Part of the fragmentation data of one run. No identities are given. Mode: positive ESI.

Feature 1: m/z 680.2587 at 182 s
197.0101:2 260.1590:2 337.1060:50 338.1050:8 362.9497:2 365.0638:5 365.1366:100 366.1385:22 367.1472:2 457.9750:2 481.1792:2 514.9761:2 590.9701:2 603.9366:2 612.3478:2 637.5422:2

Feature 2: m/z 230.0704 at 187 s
100.9903:3 104.9937:2 105.0338:51 106.0374:5 116.9995:2 137.0115:3 145.0175:2 149.0604:16 150.0623:11 151.0657:2 160.9877:9 163.0002:2 163.0248:6 179.0002:16 181.0389:7 185.0405:1 191.0707:2 195.0505:1 197.0118:22 198.0155:3 207.0491:2 211.0403:2 212.0991:6 215.0232:48 216.0039:3 216.0340:2 225.0656:5 230.0699:100

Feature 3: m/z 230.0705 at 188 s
77.0382:2 100.9900:1 105.0333:48 106.0347:9 116.9979:2 139.0050:2 139.1428:2 149.0592:11 150.0623:10 153.0924:2 155.0182:2 160.9907:3 163.0303:6 179.0070:7 180.0069:2 181.0334:4 182.0906:2 197.0139:23 198.0008:2 207.0513:4 211.0718:2 212.0990:6 215.0251:21 216.1082:2 217.0209:2 218.0259:2 225.0610:5 230.0708:100

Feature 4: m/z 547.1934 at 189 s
233.0776:17 337.1049:100 338.1079:20 339.1146:3

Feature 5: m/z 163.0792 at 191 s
105.0338:100 106.0398:11 116.9973:13 139.0531:11 144.9757:8

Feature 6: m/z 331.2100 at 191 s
95.0853:2 105.0295:10 149.0168:3 149.0594:100 150.0646:4 174.8799:2 217.0754:2 241.2791:2 315.1167:4 329.1855:8 331.2105:37

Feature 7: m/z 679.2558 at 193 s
78.0423:2 215.0237:3 223.0702:2 235.8334:2 266.9918:2 312.6930:3 336.9229:3 337.1060:58 338.1115:15 364.9890:3 365.1353:100 366.1417:18 367.1406:3 368.1465:3 379.9595:4 473.9109:2 515.8640:2 569.1321:3 636.9299:2

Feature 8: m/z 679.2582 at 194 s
244.1320:2 337.0407:3 337.1013:42 338.1107:6 365.1358:100 366.1043:4 366.1419:22 367.1360:3 387.2241:2 454.1161:2 497.9853:2

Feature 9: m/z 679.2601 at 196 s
127.0750:2 195.0146:3 319.7000:3 331.7374:3 336.8560:4 337.1040:68 338.1098:16 339.1077:3 340.9333:3 342.2083:4 365.1371:100 366.1404:42 367.1451:11 370.1536:2 383.2388:3 391.0749:4 395.0421:3 396.8829:3 399.1655:3 441.0627:3 463.7377:3 535.9069:3 548.9632:2 600.9553:3 613.8924:3 637.3492:3 652.7556:3 676.4645:3

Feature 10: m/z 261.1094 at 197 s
75.0275:10 82.9855:5 85.0251:5 136.9259:6 149.0115:4 184.9615:11 188.0141:6 192.0986:4 201.0123:5 215.0572:5 232.0870:4 233.0293:5 236.9500:5 243.0318:5 244.9205:5 249.9169:8 261.1096:100

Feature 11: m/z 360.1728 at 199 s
105.0344:16 120.9880:6 163.0470:8 163.0744:100 164.0688:9 167.0578:7 169.1166:6 200.9446:6 210.9764:6 213.1677:6 237.0446:6 252.9380:5 274.9957:8 284.0247:7 299.0948:10 307.0824:10 325.9341:6 330.8664:5 344.1836:8

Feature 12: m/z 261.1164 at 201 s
149.0993:8 178.0290:8 191.0239:9 192.0811:6 199.0652:7 214.0596:7 223.0417:7 238.9397:7 239.0287:8 261.1132:100

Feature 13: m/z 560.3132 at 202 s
81.1037:13 152.0024:8 175.0752:12 192.0261:8 215.0321:13 221.1358:9 254.0742:9 291.0205:10 337.1169:31 349.1667:10 364.7059:9 397.2624:9 408.8379:12 434.0852:13 436.0193:10 440.1171:9 450.7990:8 461.0380:9 480.5106:13 491.0332:9 510.2336:11 511.5152:9 541.1799:9 549.3062:14 549.8251:10 557.2992:18 557.8401:16 560.3074:100

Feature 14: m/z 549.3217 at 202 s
89.0592:4 96.0796:3 105.0378:3 133.0784:3 136.9252:3 176.0819:3 178.1153:3 199.1243:4 215.0263:5 221.1361:5 222.8388:3 233.0773:18 284.8591:4 310.1413:3 310.3468:3 334.1093:4 337.1061:100 338.1104:16 339.1113:8 379.0265:3 380.8955:6 389.0555:5 392.1098:3 451.0380:3 507.9720:3 527.0059:7 541.0220:3 547.2744:3

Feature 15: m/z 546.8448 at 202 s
102.0661:3 117.0904:3 133.0829:4 166.0920:2 191.0231:3 197.0243:4 210.1007:4 226.0995:3 233.0784:12 234.0836:5 241.0450:3 247.9308:2 336.9263:3 337.1041:100 338.1072:12 339.1019:3 359.9540:3 360.8236:3 380.9850:3 395.8473:3 430.0993:3 433.4034:3 451.4846:3 494.2875:3 495.9673:3 501.9879:3 525.0103:2 535.5123:3

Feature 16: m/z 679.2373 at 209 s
136.0753:2 157.0561:2 228.9737:3 273.9804:2 287.0059:3 325.1938:3 337.1049:59 338.1027:20 339.0988:3 357.9735:2 365.1367:100 365.9905:3 366.1421:23 367.1440:6 376.3771:3 392.1100:4 398.7716:3 403.0068:2 407.0580:3 407.8944:3 428.3800:2 432.8034:2 464.7786:2 521.0193:2 533.6540:3 560.2360:3 568.9936:2 585.0063:2

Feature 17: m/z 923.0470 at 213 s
210.9194:8 227.9246:6 229.9235:9 236.9606:7 245.9359:13 246.9214:10 247.9352:29 250.9112:8 299.9258:15 319.9345:9 321.9298:33 339.9328:6 341.9335:11 342.9173:9 431.9441:8 433.9420:10 451.9521:8 453.9503:18 545.9567:13 563.9703:8 565.9609:49 566.9489:10 675.9851:8 677.9770:69 678.9735:13 789.9902:100 790.9913:18 808.0081:7

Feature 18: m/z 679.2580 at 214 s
93.0712:3 163.0724:5 186.9962:3 233.1274:3 244.1352:3 258.9623:3 262.9072:4 285.0722:2 312.9901:2 314.1046:3 336.1106:3 337.1069:55 338.1109:20 339.1118:4 365.1351:100 366.1385:21 367.0873:2 367.1415:11 392.0957:3 443.9734:5 448.0894:3 490.7894:3 541.5145:2 554.0388:2 574.0098:3 583.6728:3 611.9706:2 659.2463:2

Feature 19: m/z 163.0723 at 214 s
93.0377:11 95.0087:8 96.0528:5 105.0345:68 117.0722:6 121.9688:8 128.0514:7 137.0567:7 140.0286:8 145.0666:11 151.0684:10 156.1040:10 160.0738:9 163.0757:100

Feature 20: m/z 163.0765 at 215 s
74.9293:3 95.0143:4 105.0330:32 117.9815:6 128.0451:6 129.0534:4 133.9676:6 136.9260:4 137.0554:12 145.1061:5 149.0681:10 151.0672:8 163.0753:100

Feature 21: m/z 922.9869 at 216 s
175.9870:13 229.9202:6 245.9369:15 247.9332:24 248.9184:7 250.9175:7 256.9709:6 259.9375:7 299.9308:8 319.9327:18 321.9296:22 339.9438:6 431.9433:9 433.9448:11 451.9480:9 453.9453:15 454.9310:8 543.9620:10 545.9555:7 563.9607:6 565.9637:46 566.9562:11 657.9681:10 675.9753:7 677.9785:71 678.9638:10 789.9889:100 790.9879:13

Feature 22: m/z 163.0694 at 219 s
105.0330:100 117.0583:7 119.0792:8 137.0914:6 142.1282:5 146.1006:8 160.0704:10

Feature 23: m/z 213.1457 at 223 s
84.9609:16 90.0624:6 99.9890:7 105.0327:13 106.0388:13 121.0277:7 131.9296:8 137.0936:9 149.0624:10 150.0640:16 150.9721:4 151.0659:5 164.0108:8 171.0001:6 174.9555:6 177.0574:6 178.1110:9 193.9323:7 194.1136:9 195.1240:5 203.0337:6 206.0391:5 209.9907:7 213.1478:100

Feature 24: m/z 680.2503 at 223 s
163.0813:2 173.1412:2 243.1047:2 271.0771:2 313.0627:2 336.9833:2 337.1041:45 338.1099:12 340.2597:2 364.2187:3 365.0785:6 365.1369:100 366.1374:12 367.1427:3 446.2698:2 467.0464:2 467.0863:2 520.0292:2 559.0330:2

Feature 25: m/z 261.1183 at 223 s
98.9815:54 105.0432:71 109.0971:59 200.9301:93 219.0532:44 224.0467:71 236.9209:56 243.0794:100 244.8781:51 245.9883:39

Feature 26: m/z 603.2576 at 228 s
95.0485:5 155.0112:4 184.0548:4 244.0237:4 261.1069:21 336.1546:5 337.1084:10 338.0893:5 363.1073:5 365.0322:6 365.1331:100 366.1345:17 370.8629:4 391.0868:4 395.1916:5 409.0618:9 411.0757:5 411.2044:4 442.3413:4 490.0025:5 503.0456:4 510.0313:4 526.0892:5 542.5042:7 557.0564:6 561.5466:5 581.0474:5 586.0123:5

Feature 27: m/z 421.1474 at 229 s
130.1648:4 149.0601:4 152.9837:5 161.0224:5 162.9808:6 180.9900:12 230.0430:4 237.0267:4 260.0592:4 275.1442:4 295.0848:4 303.2285:4 324.8492:4 334.1003:9 335.0269:4 369.0139:5 369.2343:4 376.1029:4 381.0485:4 389.6997:5 391.0926:5 392.1202:4 392.7854:4 398.9403:5 400.3455:5 406.8448:5 418.2409:4 421.1494:100

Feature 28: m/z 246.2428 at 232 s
119.0095:7 136.9340:5 176.0690:7 187.0486:3 190.0725:7 196.0630:6 197.9822:6 222.1604:6 228.2296:9 242.9521:6 242.9967:4 246.2444:100

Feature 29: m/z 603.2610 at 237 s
98.0562:2 160.9930:2 197.0063:3 233.8842:3 261.1093:35 262.1108:4 264.8736:2 296.0905:2 315.2842:2 333.0441:2 333.1278:2 337.1017:2 365.1366:100 366.0701:3 366.1362:22 385.2400:3 409.0505:4 423.0118:3 440.2531:3 487.0035:3 497.9561:2 526.0372:3 572.5737:2 599.5481:3 600.4661:2 601.2003:3

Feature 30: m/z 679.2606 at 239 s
81.0710:3 167.0852:3 171.1186:2 189.1187:2 234.8085:3 246.9133:2 337.0407:2 337.1049:50 338.1065:11 363.2036:2 365.1353:100 365.2558:2 366.1415:10 367.1457:3 370.7513:2 389.0907:4 403.4617:2 430.0938:2 477.9181:2 486.9617:2 548.3436:3 575.8481:2 576.8184:3 616.2365:2 637.5476:2 649.7150:2

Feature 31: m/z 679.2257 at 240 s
97.0285:2 106.0363:4 131.0015:3 150.0855:2 173.0145:4 202.0527:3 203.0599:3 243.0983:4 318.9420:2 337.1041:48 338.1076:8 352.8876:3 354.0785:3 356.9870:2 359.4429:2 365.1359:100 366.1376:20 367.1419:8 387.2044:7 390.8334:3 407.9566:3 469.0577:4 517.5678:3 553.5183:3 576.6161:3 594.0327:2 594.5938:2 630.8915:2

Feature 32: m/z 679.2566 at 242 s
198.1237:2 215.0200:2 222.1368:2 337.1048:44 338.1089:12 342.8054:2 365.1367:100 365.2253:3 366.1386:36 391.9918:2 393.2212:2 422.6964:2 434.0414:2 474.9705:2 557.0709:2 561.6815:2 565.9598:3 580.0880:3 586.1149:2 635.0918:2 645.0377:3

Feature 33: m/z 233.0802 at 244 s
77.0396:2 105.0324:11 173.0636:3 193.9295:2 194.1128:3 196.1220:3 197.0144:5 200.0604:5 209.0566:3 209.9342:3 209.9618:2 210.0626:2 218.0677:3 225.0567:2 233.0765:100

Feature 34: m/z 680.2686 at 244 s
130.8255:3 162.9899:2 270.1238:2 333.4049:2 337.1052:47 338.0070:2 338.0975:3 339.1068:3 342.9639:2 357.9821:3 365.1353:100 366.1394:21 367.1414:8 371.4297:3 436.8769:3 451.0387:2 514.1516:3 516.0165:2 524.0701:2 524.9732:3 541.7020:3 551.0083:2 588.0292:3 591.2722:3 619.9679:2

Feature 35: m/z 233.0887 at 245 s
99.9854:20 101.0224:21 105.0331:78 123.0885:29 156.8860:17 163.0759:19 169.9972:17 197.0173:16 209.0629:100 214.9273:20 215.0229:14 215.9002:18 218.0400:31 218.0715:32 219.0682:19 225.0443:19 226.9002:18 228.9814:20 229.9880:19

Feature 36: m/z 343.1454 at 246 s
87.0464:2 105.0343:33 127.0398:3 149.0603:3 163.0469:6 163.0757:100 164.0777:18 165.0916:3 172.9520:3 179.0048:3 220.8380:3 235.1734:3 248.9528:4 256.9221:4 259.1036:3 270.0555:3 281.0473:3 301.9139:2 303.0421:3 303.1738:2 306.9995:4 307.2307:4 318.8065:3 322.9032:3 325.0733:2 341.1158:4 341.2238:3 341.2685:2

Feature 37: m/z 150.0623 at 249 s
95.0490:13 105.0351:65 105.1173:16 106.0367:12 122.0173:14 126.0452:15 128.0196:16 132.0000:18 146.0356:24 150.0651:100

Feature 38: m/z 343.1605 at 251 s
95.0819:3 105.0333:35 105.0602:5 124.0849:2 149.0575:3 154.9436:4 163.0759:100 164.0797:16 172.9584:2 189.0929:2 215.0190:2 216.9163:2 223.1324:3 236.0973:3 239.0580:2 245.0645:3 245.9834:3 247.0877:2 272.0290:3 295.9587:2 299.9238:2 303.0332:3 309.0756:3 320.0590:3 326.2604:3 333.4039:3 336.0132:3 340.0983:3

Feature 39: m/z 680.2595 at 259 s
77.0370:2 131.0867:3 173.1327:3 337.1063:33 338.1097:11 365.1368:100 366.1412:23 387.8926:2 399.2034:3 440.2596:2 483.2026:2 533.1068:2 585.0681:3 626.2263:2 637.5153:3 641.1115:3

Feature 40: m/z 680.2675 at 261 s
149.0598:2 208.2674:3 211.9319:2 284.0178:3 324.1404:2 332.8798:2 337.1025:39 338.1074:10 364.8560:3 365.1361:100 366.1422:13 367.1464:3 368.0041:2 396.9325:3 404.2915:2 412.1214:3 434.0758:3 435.0836:2 439.1476:2 472.7298:3 485.0833:2 539.1232:3 607.9533:3 617.0314:2 651.3558:2

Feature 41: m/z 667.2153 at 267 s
142.9397:6 171.0361:6 189.0716:5 190.9603:5 236.9740:5 265.0222:7 268.1509:5 282.0399:7 287.0175:5 288.9220:4 317.3795:7 330.8832:5 337.1078:100 338.1126:17 352.0924:5 353.0122:5 353.0438:7 353.0969:90 354.0999:35 453.0563:6 486.0540:6 490.8501:5 574.0030:8 583.0219:5 586.5827:6 593.7870:6 605.0433:8 638.0407:6

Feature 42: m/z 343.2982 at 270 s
105.0331:16 163.0444:2 163.0747:100 164.0782:21 201.1621:2 230.9036:2 240.1697:2 240.2302:26 241.2391:6 270.9250:3 278.1061:2 290.1465:2 298.8715:3 310.8959:3 325.2560:2

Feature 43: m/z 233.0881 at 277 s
105.0298:100 106.0884:67 140.9903:41 145.0208:47 163.0741:49 165.0005:69 165.0943:41 178.9999:37 186.1126:47 196.0055:65 197.0171:63 200.0610:51 205.9300:49 207.0506:35 208.9911:43 212.9864:49 213.0191:49 215.0206:92 218.0706:45 225.0694:45 228.9080:43 231.2912:35

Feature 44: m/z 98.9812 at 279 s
87.0046:7 90.9468:7 96.0126:14 97.0024:10 98.9841:100

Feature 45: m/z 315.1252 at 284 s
105.0332:11 149.0592:100 150.0628:11

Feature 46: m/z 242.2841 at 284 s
85.1000:5 91.0545:6 149.0577:6 149.0986:6 154.9420:7 177.9780:5 187.1491:8 187.9972:6 189.0874:6 207.1438:6 214.9422:8 223.0527:11 225.1498:8 242.2860:100

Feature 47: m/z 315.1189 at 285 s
77.0414:2 105.0333:12 149.0591:100 150.0620:13

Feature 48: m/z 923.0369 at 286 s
229.9225:9 245.9393:8 247.9331:26 248.9126:5 250.9151:15 268.9259:6 299.9316:7 319.9333:17 321.9271:24 329.9731:6 339.9388:7 341.9348:17 342.9174:6 411.9475:7 431.9466:8 433.9431:13 451.9545:11 453.9457:20 545.9478:10 565.9620:40 566.9609:8 657.9631:11 675.9781:14 677.9747:61 678.9775:11 789.9168:8 789.9894:100 790.9852:18

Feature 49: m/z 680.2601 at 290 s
210.9979:2 247.1264:2 334.1802:2 337.1035:43 338.0382:3 338.1103:13 352.0745:3 356.8494:2 361.2769:2 365.1369:100 365.1888:2 366.1432:33 367.1336:5 379.9324:3 381.8460:2 408.0579:3 492.5171:3 497.0643:2 497.1976:4 518.0818:3 544.0370:3 625.5703:3 640.4224:2 640.8206:2

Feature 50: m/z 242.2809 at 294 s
85.1009:16 124.9283:5 183.0422:5 190.9602:9 193.8741:8 197.0241:6 223.1738:5 242.2845:100

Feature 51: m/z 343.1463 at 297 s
105.0327:27 106.0350:4 136.9285:2 149.0552:6 163.0506:4 163.0759:100 164.0794:16 165.0755:4 169.0054:2 172.9512:2 197.0850:2 215.0244:4 236.9483:3 269.0645:2 282.0825:2 285.1335:3 286.9551:3 308.1315:3 323.2366:4 340.8634:3

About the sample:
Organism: Homo sapiens
MS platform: maXis
Material: feces
Study: Danone fermentation study
Repository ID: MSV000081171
